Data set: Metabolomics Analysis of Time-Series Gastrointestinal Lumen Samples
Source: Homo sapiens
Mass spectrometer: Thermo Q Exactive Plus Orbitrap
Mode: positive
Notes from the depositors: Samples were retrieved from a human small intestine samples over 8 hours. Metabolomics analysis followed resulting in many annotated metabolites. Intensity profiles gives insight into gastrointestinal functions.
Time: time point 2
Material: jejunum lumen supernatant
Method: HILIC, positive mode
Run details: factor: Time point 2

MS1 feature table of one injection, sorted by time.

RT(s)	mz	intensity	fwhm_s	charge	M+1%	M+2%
561	111.0920	2.1e6	9	1	8	-
561	122.0967	8.2e5	2	-	-	-
561	115.1233	8.0e5	9	-	-	-
561	60.0447	6.1e5	6	-	-	-
561	403.2312	1.9e5	4	-	-	-
562	417.2467	4.2e5	3	1	16	-
562	91.0584	2.7e5	13	-	-	-
562	400.2565	1.5e5	4	-	-	-
562	349.1914	1.5e5	3	-	-	-
562	189.1604	2.1e5	3	-	-	-
562	347.2299	1.6e5	3	-	-	-
562	338.1833	3.1e5	2	-	-	-
562	119.0533	1.8e5	8	-	-	-
563	214.1456	5.9e5	6	-	-	-
563	274.1880	4.2e5	3	1	7	-
563	543.3261	2.3e5	3	2	60	-
563	725.0130	1.4e5	2	-	-	-
563	102.1280	1.3e6	2	-	-	-
563	181.0280	7.0e5	8	-	-	-
563	440.2206	4.8e5	3	2	48	-
563	533.7994	1.5e5	3	2	54	-
563	118.0654	2.2e6	6	-	-	-
563	523.7499	3.8e5	3	2	51	-
563	435.7521	2.3e5	2	2	51	-
564	317.2193	2.4e5	4	-	-	-
564	339.0669	1.6e5	6	-	-	-
564	77.0387	1.6e6	2	-	-	-
564	122.0967	7.7e5	4	1	14	-
564	88.1123	6.0e5	2	-	-	-
564	491.2914	1.8e5	3	2	44	-
564	507.2424	1.4e5	2	-	-	-
565	429.7747	2.5e5	3	2	48	-
565	586.3525	1.9e5	3	2	73	-
565	375.2363	1.9e5	4	-	-	-
565	262.1043	1.9e5	3	-	-	-
565	118.0654	2.2e6	4	-	-	-
565	137.0640	2.2e6	13	-	-	-
565	214.1092	2.7e5	9	-	-	-
565	136.0577	1.5e5	12	-	-	-
566	111.0920	2.1e6	7	-	-	-
566	375.2247	3.9e5	4	1	11	-
566	102.1280	1.3e6	7	-	-	-
566	214.0631	1.4e5	2	-	-	-
566	409.2088	1.9e5	2	-	-	-
566	161.1288	1.6e5	3	-	-	-
567	83.0605	6.9e5	2	-	-	-
567	275.1357	4.0e5	2	-	-	-
567	619.3053	2.8e5	3	2	87	-
567	310.1770	1.5e5	2	-	-	-
567	90.0916	1.0e6	11	-	-	-
567	214.1448	4.4e5	3	-	-	-
567	528.2794	2.1e5	3	1	35	-
567	246.1822	2.1e5	3	-	-	-
568	227.1145	4.3e5	4	-	-	-
568	142.9484	5.6e5	8	-	-	-
569	262.9078	1.6e5	7	-	-	-
569	88.1123	6.1e5	8	-	-	-
569	114.0917	5.5e5	7	1	5	-
569	276.1196	2.0e5	2	-	-	-
569	476.2725	1.8e5	3	-	-	-
570	72.0810	2.3e6	5	-	-	-
570	115.1233	7.1e5	3	-	-	-
570	83.0605	6.5e5	3	-	-	-
570	351.2197	1.6e5	6	2	48	-
570	748.6599	1.5e5	3	-	-	-
570	214.0305	5.7e5	3	-	-	-
570	272.1724	5.2e5	3	1	14	-
571	249.1459	4.9e5	5	-	-	-
571	259.0543	3.0e5	2	-	-	-
571	237.0725	2.8e5	3	-	-	-
571	282.1304	2.6e5	3	-	-	-
571	470.7441	2.0e5	3	2	84	-
571	90.0916	1.1e6	3	-	-	-
571	373.2327	3.6e5	4	2	55	-
571	234.1093	2.2e5	2	-	-	-
572	118.0654	2.3e6	5	-	-	-
572	407.1283	1.5e6	3	1	15	-
572	122.0967	8.1e5	17	-	-	-
572	497.2844	3.9e5	6	1	25	-
572	687.3582	1.7e5	2	2	75	-
572	193.0823	1.7e5	2	-	-	-
572	507.2247	2.3e5	2	-	-	-
572	481.2839	1.6e5	3	-	-	-
573	115.1232	7.1e5	2	-	-	-
573	389.2355	5.1e5	4	2	57	-
573	436.2315	1.3e5	3	-	-	-
573	540.7900	3.9e5	3	2	55	-
573	448.7013	1.7e5	3	-	-	-
573	420.2034	1.5e5	3	-	-	-
573	156.0772	1.8e6	11	1	7	-
573	95.0494	6.0e5	38	-	-	-
573	170.0928	2.1e5	3	-	-	-
573	213.2277	1.9e5	3	-	-	-
573	214.9580	1.9e5	3	-	-	-
573	220.0936	1.5e5	2	-	-	-
574	77.0387	1.7e6	10	-	-	-
574	115.1030	8.6e5	11	-	-	-
574	706.8454	2.5e5	3	2	79	-
574	110.0716	1.7e5	6	-	-	-
574	508.2812	1.3e5	2	-	-	-
574	75.1000	1.0e6	4	-	-	-
574	160.1023	9.6e5	11	-	-	-
574	214.0338	6.4e5	8	-	-	-
574	183.0907	4.0e5	11	-	-	-
574	114.0966	2.1e5	5	-	-	-
574	301.1752	1.9e5	2	-	-	-
574	517.2740	1.8e5	4	-	-	-
575	102.1280	1.4e6	5	-	-	-
575	344.2245	2.3e5	6	-	-	-
575	214.0677	1.7e5	16	-	-	-
575	123.1148	1.4e5	2	-	-	-
576	214.1473	6.5e5	15	-	-	-
576	204.1456	4.1e5	4	-	-	-
576	77.1092	2.4e5	3	-	-	-
576	198.1772	2.0e5	7	-	-	-
576	116.0709	1.7e5	4	-	-	-
576	137.1418	1.6e5	4	-	-	-
576	192.1389	1.5e5	14	-	-	-
576	183.1606	5.7e5	4	-	-	-
576	70.0653	3.3e5	7	-	-	-
576	356.2756	3.2e5	2	-	-	-
576	358.2695	2.1e5	2	-	-	-
576	363.3195	1.9e5	2	-	-	-
576	165.1368	1.4e5	3	-	-	-
577	72.0810	2.3e6	8	-	-	-
577	176.1165	9.1e5	4	-	-	-
577	115.1233	7.8e5	5	-	-	-
577	197.1016	3.9e5	3	-	-	-
577	442.2184	3.5e5	2	2	44	-
577	180.1507	2.7e5	4	-	-	-
577	199.0957	2.1e5	4	-	-	-
577	302.1226	2.0e5	3	-	-	-
577	137.0640	7.4e5	11	-	-	-
577	560.3185	1.6e5	3	-	-	-
578	329.1940	2.7e5	4	-	-	-
578	74.0853	1.7e5	10	-	-	-
579	403.2312	4.1e5	4	1	9	-
579	142.0042	2.1e5	12	-	-	-
579	385.1460	1.6e5	3	-	-	-
579	162.1057	1.3e5	4	-	-	-
579	213.0987	2.2e5	4	-	-	-
579	98.0967	1.3e5	6	-	-	-
580	130.0866	1.9e6	1	1	9	-
580	407.1282	3.1e5	3	-	-	-
580	533.3056	2.9e5	3	-	-	-
580	414.2594	2.7e5	3	-	-	-
580	244.1664	1.6e5	4	-	-	-
580	92.1312	1.2e6	2	-	-	-
580	84.0810	9.5e5	3	1	4	-
580	177.1454	8.1e5	3	-	-	-
580	154.1571	5.9e5	3	-	-	-
580	169.0952	3.9e5	3	-	-	-
580	569.7632	3.1e5	3	2	75	-
580	91.1249	2.7e5	2	-	-	-
580	184.0740	2.2e5	15	-	-	-
580	137.1529	2.2e5	2	-	-	-
580	569.3367	1.9e5	2	-	-	-
580	199.1274	1.6e5	4	-	-	-
580	90.1187	1.5e5	2	-	-	-
580	129.1025	1.4e5	3	-	-	-
581	214.1129	1.4e5	4	-	-	-
581	75.1002	8.9e5	3	-	-	-
581	259.0544	5.0e5	2	-	-	-
581	214.1440	2.9e5	4	-	-	-
581	457.2127	2.8e5	2	-	-	-
581	237.0724	2.6e5	3	-	-	-
581	317.1942	2.4e5	3	-	-	-
581	264.6672	1.9e5	2	-	-	-
581	213.2289	1.7e5	3	-	-	-
582	83.0606	7.4e5	14	-	-	-
582	527.1598	3.1e5	9	1	16	-
582	214.1504	4.7e5	7	-	-	-
582	528.3264	1.9e5	3	-	-	-
582	522.2041	1.6e5	2	-	-	-
583	214.0354	5.4e5	6	-	-	-
583	359.2049	2.5e5	3	-	-	-
583	117.0995	1.6e6	2	1	8	-
583	102.1280	1.4e6	8	-	-	-
583	133.0975	6.7e5	3	-	-	-
583	116.0709	5.0e5	3	-	-	-
583	157.0922	4.4e5	3	-	-	-
583	72.0779	4.1e5	3	-	-	-
583	115.0869	1.4e5	2	-	-	-
584	246.1569	2.3e6	3	1	10	-
584	118.0656	1.9e6	3	-	-	-
584	134.1038	1.8e5	2	-	-	-
584	179.0742	1.4e5	3	-	-	-
584	218.1505	1.3e6	3	1	7	-
584	214.1171	1.3e5	5	-	-	-
585	111.0920	1.8e6	9	-	-	-
585	378.7465	1.9e5	4	2	38	-
585	102.1281	1.2e6	2	-	-	-
585	79.0214	2.2e5	6	-	-	-
585	624.3119	2.0e5	3	-	-	-
586	402.2471	6.2e5	3	-	-	-
586	61.0400	2.2e5	16	-	-	-
586	181.0281	1.3e5	5	-	-	-
586	142.9485	2.4e5	6	-	-	-
587	115.1233	7.1e5	6	-	-	-
587	275.1722	1.8e5	2	-	-	-
588	83.0606	6.2e5	4	-	-	-
588	276.1676	3.9e5	3	-	-	-
588	602.2956	1.8e5	3	3	116	-
588	214.0678	1.6e5	10	-	-	-
589	102.1280	1.4e6	5	-	-	-
589	122.0967	6.9e5	3	-	-	-
589	214.1126	1.7e5	4	-	-	-
589	83.0606	5.5e5	3	-	-	-
590	95.0494	5.9e5	7	-	-	-
590	437.7439	4.3e5	4	2	57	-
590	483.2757	3.9e5	4	2	61	-
590	140.9963	3.7e5	3	-	-	-
590	355.6961	2.3e5	4	2	44	-
590	142.0042	2.0e5	10	-	-	-
590	594.7839	2.0e5	3	2	45	-
590	114.9566	1.6e5	2	-	-	-
590	98.9616	1.5e5	4	-	-	-
590	184.9861	2.0e6	5	1	5	40
590	143.9594	8.9e5	5	-	-	-
590	486.2702	4.2e5	4	2	64	-
590	116.9722	3.7e5	6	-	-	-
590	145.9549	3.5e5	4	-	-	-
590	161.9700	2.8e5	4	-	-	-
590	534.7971	2.6e5	3	2	64	-
590	347.2051	1.6e5	4	-	-	-
590	118.9677	1.6e5	5	-	-	-
590	188.9790	1.4e5	4	-	-	-
590	358.2277	1.4e5	3	-	-	-
591	118.0866	2.3e6	4	-	-	-
591	139.9883	4.7e5	5	-	-	-
591	487.7867	2.5e5	3	2	50	-
591	141.9838	2.2e5	4	-	-	-
591	470.7473	1.9e5	4	2	60	-
591	142.9917	1.3e5	5	-	-	-
592	368.7224	1.4e5	4	2	27	-
592	77.0387	1.8e6	15	-	-	-
592	139.1234	1.4e6	15	-	-	-
592	396.7288	1.8e5	3	2	51	-
592	90.0916	1.9e6	22	-	-	-
592	100.1123	4.9e5	157	-	-	-
593	115.1233	7.1e5	10	-	-	-
593	83.0606	5.8e5	8	-	-	-
593	118.0655	1.9e6	2	-	-	-
593	333.2037	3.6e5	4	2	44	-
594	393.1926	1.7e5	3	-	-	-
594	95.0494	6.1e5	2	1	7	-
594	114.0917	5.3e5	30	-	-	-
594	214.1093	2.5e5	7	-	-	-
594	102.1280	1.6e6	6	-	-	-
594	122.0968	7.9e5	19	-	-	-
594	214.0328	6.7e5	25	-	-	-
594	232.1413	4.2e5	4	-	-	-
594	214.0677	2.2e5	4	-	-	-
594	494.8130	1.8e5	15	-	-	-
594	365.1863	1.3e5	2	-	-	-
595	117.1389	2.2e5	58	-	-	-
595	144.1387	1.6e5	42	-	-	-
595	88.0760	2.3e6	3	-	-	-
595	111.0920	1.8e6	12	-	-	-
595	100.0776	1.5e5	9	-	-	-
596	447.7385	1.7e5	2	-	-	-
596	705.3384	1.4e5	3	2	71	-
597	77.0387	1.9e6	7	-	-	-
597	262.1519	2.4e5	4	-	-	-
597	142.9484	1.6e5	11	-	-	-
598	118.0655	1.9e6	2	-	-	-
598	234.1454	1.7e5	3	-	-	-
598	262.1408	2.0e5	6	-	-	-
599	214.0856	2.0e6	4	-	-	-
599	102.1280	1.5e6	4	-	-	-
600	198.1774	1.8e5	2	-	-	-
600	111.0920	1.7e6	12	-	-	-
600	214.0808	1.2e6	9	-	-	-
601	88.1123	6.6e5	14	-	-	-
601	245.0571	6.5e5	4	-	-	-
601	267.0389	2.0e5	4	-	-	-
601	436.1980	1.3e5	4	-	-	-
602	83.0606	5.5e5	10	-	-	-
602	538.7795	2.6e5	3	2	65	-
602	102.1280	1.4e6	3	-	-	-
602	75.1001	9.3e5	3	-	-	-
603	90.0916	2.1e6	2	-	-	-
603	315.1967	2.9e5	3	2	24	-
603	431.3857	1.5e5	22	-	-	-
603	142.9390	2.9e5	4	-	-	-
604	602.7819	1.7e5	3	-	-	-
604	60.0448	7.0e5	13	-	-	-
605	142.0042	2.0e5	10	-	-	-
606	95.0494	5.9e5	4	-	-	-
606	214.9566	1.4e5	2	-	-	-
606	128.0196	1.1e6	1	1	6	-
606	88.1123	6.2e5	5	-	-	-
607	152.0362	3.5e5	4	-	-	-
607	214.0641	1.4e5	2	-	-	-
607	128.0196	2.3e6	4	1	3	16
607	214.0315	6.8e5	15	-	-	-
607	114.0917	4.6e5	5	-	-	-
607	169.0462	3.3e5	4	-	-	-
607	265.0163	2.9e5	3	1	24	30
607	146.0303	1.5e5	4	-	-	-
607	223.9891	1.4e5	3	-	-	-
607	82.0140	1.3e5	3	-	-	-
608	79.0214	3.8e5	29	-	-	-
608	111.0098	3.1e5	5	-	-	-
608	129.0204	3.0e5	4	-	-	-
608	242.0007	1.9e5	3	-	-	-
608	214.1161	1.5e5	3	-	-	-
608	78.0422	1.4e5	10	-	-	-
609	122.0967	7.2e5	3	-	-	-
609	95.0494	6.1e5	2	-	-	-
610	139.1234	1.2e6	3	-	-	-
610	74.0985	2.5e5	3	-	-	-
610	214.0355	6.3e5	8	-	-	-
610	95.0494	6.2e5	6	-	-	-
610	101.0793	5.2e5	229	-	-	-
610	84.9599	4.3e5	18	-	-	-
611	139.1234	1.3e6	6	-	-	-
611	156.1500	1.3e5	5	-	-	-
612	142.0041	2.3e5	19	-	-	-
612	198.1773	2.0e5	5	-	-	-
612	102.1280	1.5e6	11	-	-	-
612	83.0606	5.3e5	26	-	-	-
612	214.1093	2.7e5	25	-	-	-
612	78.0422	1.3e5	9	-	-	-
613	118.0654	2.2e6	7	-	-	-
613	122.0967	7.1e5	5	-	-	-
614	111.0920	1.6e6	6	-	-	-
614	60.0447	6.7e5	7	-	-	-
614	214.1502	5.3e5	10	-	-	-
615	118.0654	2.2e6	5	-	-	-
616	88.1123	6.4e5	8	-	-	-
616	115.1233	6.2e5	8	-	-	-
617	95.0494	6.0e5	2	-	-	-
617	84.9599	5.7e5	5	-	-	-
617	74.0943	1.8e5	5	-	-	-
617	198.1775	1.5e5	3	-	-	-
617	343.7074	1.5e5	4	2	24	-
617	125.9866	5.2e5	14	-	-	-
617	114.0917	5.2e5	8	-	-	-
618	214.1163	1.6e5	13	-	-	-
619	111.0920	1.5e6	8	-	-	-
619	139.1233	1.1e6	2	-	-	-
619	116.1073	7.0e5	39	-	-	-
621	79.0214	3.9e5	11	-	-	-
621	214.1443	4.6e5	11	-	-	-
622	139.1234	1.1e6	9	-	-	-
622	118.0654	2.3e6	6	-	-	-
622	100.0781	1.4e5	3	-	-	-
623	118.0656	1.8e6	2	-	-	-
624	102.1280	1.5e6	15	-	-	-
624	214.1476	7.1e5	34	-	-	-
624	95.0494	6.8e5	10	-	-	-
624	115.1233	6.6e5	4	-	-	-
624	78.0422	1.6e5	5	-	-	-
624	74.1082	1.5e5	6	-	-	-
625	111.0920	1.3e6	2	-	-	-
625	73.0843	2.5e5	41	-	-	-
626	88.1123	6.9e5	14	-	-	-
627	77.0387	1.9e6	37	1	10	-
627	344.8765	2.2e5	7	-	-	-
627	214.1500	6.3e5	5	-	-	-
627	88.9528	2.6e5	12	-	-	-
627	255.9450	5.8e5	12	-	-	-
627	362.8872	2.3e5	8	-	-	-
627	385.9031	2.1e5	8	-	-	-
627	474.8344	2.0e5	7	-	-	-
627	90.5261	1.5e5	9	-	-	-
628	111.0920	1.3e6	4	-	-	-
628	214.9179	8.0e5	12	-	-	-
628	232.9290	5.5e5	10	-	-	-
628	273.9554	4.1e5	13	-	-	-
628	185.0240	4.0e5	13	-	-	-
628	282.9060	2.8e5	13	-	-	-
628	99.5314	2.0e5	8	-	-	-
628	79.0180	1.9e5	5	-	-	-
628	129.9794	1.7e5	8	-	-	-
628	143.9972	1.9e6	15	1	4	-
628	118.0656	1.6e6	2	-	-	-
628	102.9705	2.8e5	13	-	-	-
628	198.1774	1.8e5	22	-	-	-
628	192.1390	1.7e5	5	-	-	-
629	296.9716	1.4e5	7	-	-	-
629	168.0166	1.8e5	8	-	-	-
630	78.0422	1.5e5	4	-	-	-
630	214.1455	5.8e5	2	-	-	-
630	74.0941	2.0e5	12	-	-	-
631	102.1280	1.4e6	5	-	-	-
632	97.9690	1.9e5	10	-	-	-
633	214.0285	2.2e5	2	-	-	-
633	300.9165	1.6e5	14	-	-	-
633	74.0941	1.6e5	6	-	-	-
633	214.1128	2.0e5	6	-	-	-
633	74.0854	1.5e5	3	-	-	-
634	111.0920	1.3e6	8	-	-	-
635	102.1280	1.5e6	8	-	-	-
635	95.0494	6.8e5	4	-	-	-
635	114.0917	5.2e5	78	-	-	-
636	214.1443	4.4e5	4	-	-	-
636	88.1123	6.9e5	4	-	-	-
637	83.0606	4.4e5	47	-	-	-
